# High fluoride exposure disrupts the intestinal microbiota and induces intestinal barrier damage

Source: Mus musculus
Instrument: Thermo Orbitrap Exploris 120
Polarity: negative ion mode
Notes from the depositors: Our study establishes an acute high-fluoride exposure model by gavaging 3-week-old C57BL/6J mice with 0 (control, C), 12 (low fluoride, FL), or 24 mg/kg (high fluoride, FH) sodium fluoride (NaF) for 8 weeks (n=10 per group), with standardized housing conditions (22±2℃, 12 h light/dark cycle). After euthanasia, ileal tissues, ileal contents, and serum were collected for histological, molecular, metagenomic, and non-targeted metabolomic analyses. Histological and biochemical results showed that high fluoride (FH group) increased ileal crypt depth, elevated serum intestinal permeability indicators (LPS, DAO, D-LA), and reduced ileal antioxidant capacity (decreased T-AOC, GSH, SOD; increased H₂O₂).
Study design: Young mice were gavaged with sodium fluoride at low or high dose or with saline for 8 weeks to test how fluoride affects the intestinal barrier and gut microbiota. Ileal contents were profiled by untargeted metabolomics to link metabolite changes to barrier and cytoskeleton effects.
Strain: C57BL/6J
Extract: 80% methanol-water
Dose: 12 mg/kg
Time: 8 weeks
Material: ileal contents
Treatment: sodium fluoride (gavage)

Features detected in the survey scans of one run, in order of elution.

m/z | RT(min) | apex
413.0028 | 1.04 | 5.9e5
613.1588 | 1.04 | 4.2e5
396.1152 | 1.04 | 3.6e5
365.0397 | 1.04 | 2.4e6
510.1581 | 1.04 | 1.4e6
357.1040 | 1.04 | 9.1e5
803.2334 | 1.04 | 7.2e5
335.0603 | 1.04 | 6.7e5
408.1403 | 1.04 | 6.0e5
135.0323 | 1.04 | 5.4e5
573.1267 | 1.04 | 4.8e5
219.0770 | 1.05 | 2.7e6
495.1470 | 1.05 | 2.5e6
302.0986 | 1.05 | 1.4e6
325.0335 | 1.05 | 6.9e5
487.1576 | 1.05 | 3.8e5
260.0228 | 1.05 | 3.7e5
376.1350 | 1.05 | 1.4e6
330.0683 | 1.05 | 1.1e6
255.9949 | 1.05 | 7.0e5
490.1206 | 1.05 | 5.2e5
261.1085 | 1.05 | 4.9e5
203.0557 | 1.05 | 3.8e5
402.1149 | 1.05 | 3.7e5
385.0989 | 1.06 | 1.1e6
371.0213 | 1.06 | 1.1e6
187.1084 | 1.06 | 7.9e5
230.0666 | 1.06 | 7.7e5
356.1087 | 1.06 | 6.2e5
583.1799 | 1.06 | 5.8e5
321.0277 | 1.06 | 5.1e5
400.1103 | 1.06 | 5.0e5
450.1144 | 1.06 | 3.6e5
274.1403 | 1.06 | 3.5e5
335.0910 | 1.06 | 2.8e6
345.0927 | 1.06 | 2.3e6
317.0982 | 1.06 | 1.4e6
231.1345 | 1.06 | 1.1e6
297.0214 | 1.06 | 1.0e6
248.0228 | 1.06 | 8.2e5
393.0964 | 1.06 | 5.9e5
270.1455 | 1.06 | 5.7e5
204.0874 | 1.06 | 5.3e5
426.0636 | 1.06 | 5.0e5
343.0775 | 1.06 | 4.7e5
414.1141 | 1.06 | 4.6e5
358.1606 | 1.06 | 4.6e5
244.1299 | 1.06 | 4.4e5
405.1620 | 1.06 | 4.3e5
459.1712 | 1.06 | 4.1e5
229.0382 | 1.06 | 3.9e5
300.1193 | 1.06 | 3.9e5
294.0645 | 1.06 | 3.9e5
715.2425 | 1.06 | 3.8e5
595.1858 | 1.06 | 3.7e5
222.0400 | 1.07 | 3.2e6
447.1626 | 1.07 | 2.2e6
549.1804 | 1.07 | 2.1e6
218.0665 | 1.07 | 2.0e6
115.0034 | 1.07 | 1.5e6
173.0928 | 1.07 | 1.3e6
427.1456 | 1.07 | 1.1e6
494.1630 | 1.07 | 8.7e5
570.1435 | 1.07 | 7.2e5
585.1568 | 1.07 | 7.1e5
186.0404 | 1.07 | 5.0e5
239.0592 | 1.07 | 4.3e5
440.1884 | 1.07 | 4.2e5
395.0853 | 1.07 | 3.7e5
312.0942 | 1.07 | 2.9e6
142.0506 | 1.07 | 2.1e6
217.1189 | 1.07 | 1.6e6
489.1366 | 1.07 | 1.1e6
73.0294 | 1.07 | 1.1e6
334.0763 | 1.07 | 1.0e6
344.0976 | 1.07 | 9.6e5
801.2658 | 1.07 | 7.7e5
323.0980 | 1.07 | 7.3e5
582.1972 | 1.07 | 6.1e5
200.0560 | 1.07 | 5.6e5
99.0085 | 1.07 | 4.1e5
341.0108 | 1.07 | 3.7e5
413.1429 | 1.07 | 3.7e5
223.0279 | 1.07 | 3.6e5
364.0556 | 1.08 | 2.6e6
569.1620 | 1.08 | 2.2e6
358.1244 | 1.08 | 1.9e6
384.1153 | 1.08 | 1.5e6
329.0849 | 1.08 | 1.4e6
800.2815 | 1.08 | 1.2e6
466.1684 | 1.08 | 1.1e6
497.1078 | 1.08 | 9.1e5
631.1524 | 1.08 | 7.1e5
502.1678 | 1.08 | 6.5e5
235.0487 | 1.08 | 5.1e5
398.1311 | 1.08 | 4.9e5
412.0188 | 1.08 | 3.7e5
88.0402 | 1.08 | 1.2e6
356.1203 | 1.08 | 8.9e5
262.0673 | 1.08 | 7.2e5
